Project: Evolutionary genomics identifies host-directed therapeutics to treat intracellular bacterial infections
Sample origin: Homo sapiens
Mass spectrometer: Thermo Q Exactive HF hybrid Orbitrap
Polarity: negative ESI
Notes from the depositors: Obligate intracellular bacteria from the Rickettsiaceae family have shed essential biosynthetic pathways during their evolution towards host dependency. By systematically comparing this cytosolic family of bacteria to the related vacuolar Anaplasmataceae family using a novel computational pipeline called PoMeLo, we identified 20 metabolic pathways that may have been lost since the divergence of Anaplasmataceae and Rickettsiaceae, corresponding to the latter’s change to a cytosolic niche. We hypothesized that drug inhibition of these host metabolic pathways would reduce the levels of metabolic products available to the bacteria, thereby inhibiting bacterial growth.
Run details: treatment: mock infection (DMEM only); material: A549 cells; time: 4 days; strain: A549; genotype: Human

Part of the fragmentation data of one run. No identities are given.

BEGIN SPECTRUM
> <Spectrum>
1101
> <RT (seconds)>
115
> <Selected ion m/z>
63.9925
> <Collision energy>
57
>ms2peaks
> 59.0688 = 7
> 60.9294 = 7
> 63.9925 = 999
END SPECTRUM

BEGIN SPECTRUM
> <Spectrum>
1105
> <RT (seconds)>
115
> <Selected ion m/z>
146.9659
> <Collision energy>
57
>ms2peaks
> 61.9882 = 999
END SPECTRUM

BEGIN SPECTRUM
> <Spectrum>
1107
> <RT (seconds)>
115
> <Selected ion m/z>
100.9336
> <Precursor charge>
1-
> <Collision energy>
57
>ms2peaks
> 73.7361 = 391
> 100.9337 = 999
END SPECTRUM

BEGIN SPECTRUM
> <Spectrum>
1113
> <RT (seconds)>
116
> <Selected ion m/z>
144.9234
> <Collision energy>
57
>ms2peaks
> 80.9955 = 107
> 99.9259 = 224
> 101.0606 = 160
> 115.9207 = 999
> 126.9612 = 108
END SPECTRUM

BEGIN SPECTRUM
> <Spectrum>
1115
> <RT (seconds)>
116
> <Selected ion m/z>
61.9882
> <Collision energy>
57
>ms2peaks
> 61.9882 = 999
END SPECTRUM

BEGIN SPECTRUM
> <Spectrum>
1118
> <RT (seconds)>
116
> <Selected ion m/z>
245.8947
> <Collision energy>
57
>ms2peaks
> 61.9882 = 999
> 91.9213 = 32
> 199.9018 = 111
> 245.8951 = 281
END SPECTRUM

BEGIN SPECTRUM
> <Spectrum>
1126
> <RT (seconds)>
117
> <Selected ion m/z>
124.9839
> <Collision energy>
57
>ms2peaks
> 50.4911 = 129
> 61.9882 = 999
> 78.6627 = 184
> 86.5873 = 169
> 96.9602 = 373
END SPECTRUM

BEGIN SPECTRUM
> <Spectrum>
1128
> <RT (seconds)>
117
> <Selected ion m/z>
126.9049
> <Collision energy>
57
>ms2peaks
> 51.6756 = 11
> 68.7565 = 10
> 71.6016 = 10
> 88.6274 = 11
> 126.9049 = 999
END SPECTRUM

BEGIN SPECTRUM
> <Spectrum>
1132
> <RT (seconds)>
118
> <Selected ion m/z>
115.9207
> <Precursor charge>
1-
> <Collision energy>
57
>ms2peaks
> 99.9258 = 765
> 115.9207 = 999
END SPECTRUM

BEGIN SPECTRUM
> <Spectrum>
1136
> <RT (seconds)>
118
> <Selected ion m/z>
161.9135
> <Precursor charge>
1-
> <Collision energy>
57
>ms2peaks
> 61.9882 = 137
> 99.9258 = 190
> 115.9207 = 999
> 161.9135 = 181
END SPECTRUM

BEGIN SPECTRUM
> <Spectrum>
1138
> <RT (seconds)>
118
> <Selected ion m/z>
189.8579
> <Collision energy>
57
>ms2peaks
> 61.9882 = 320
> 130.8891 = 29
> 143.8651 = 999
> 161.8759 = 577
> 189.8576 = 137
END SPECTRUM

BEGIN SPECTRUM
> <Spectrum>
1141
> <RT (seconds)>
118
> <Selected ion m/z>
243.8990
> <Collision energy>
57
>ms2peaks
> 61.9883 = 999
> 89.9257 = 21
> 103.9202 = 81
> 105.9244 = 30
> 151.9145 = 23
> 197.9066 = 159
> 215.9212 = 36
> 243.8995 = 299
END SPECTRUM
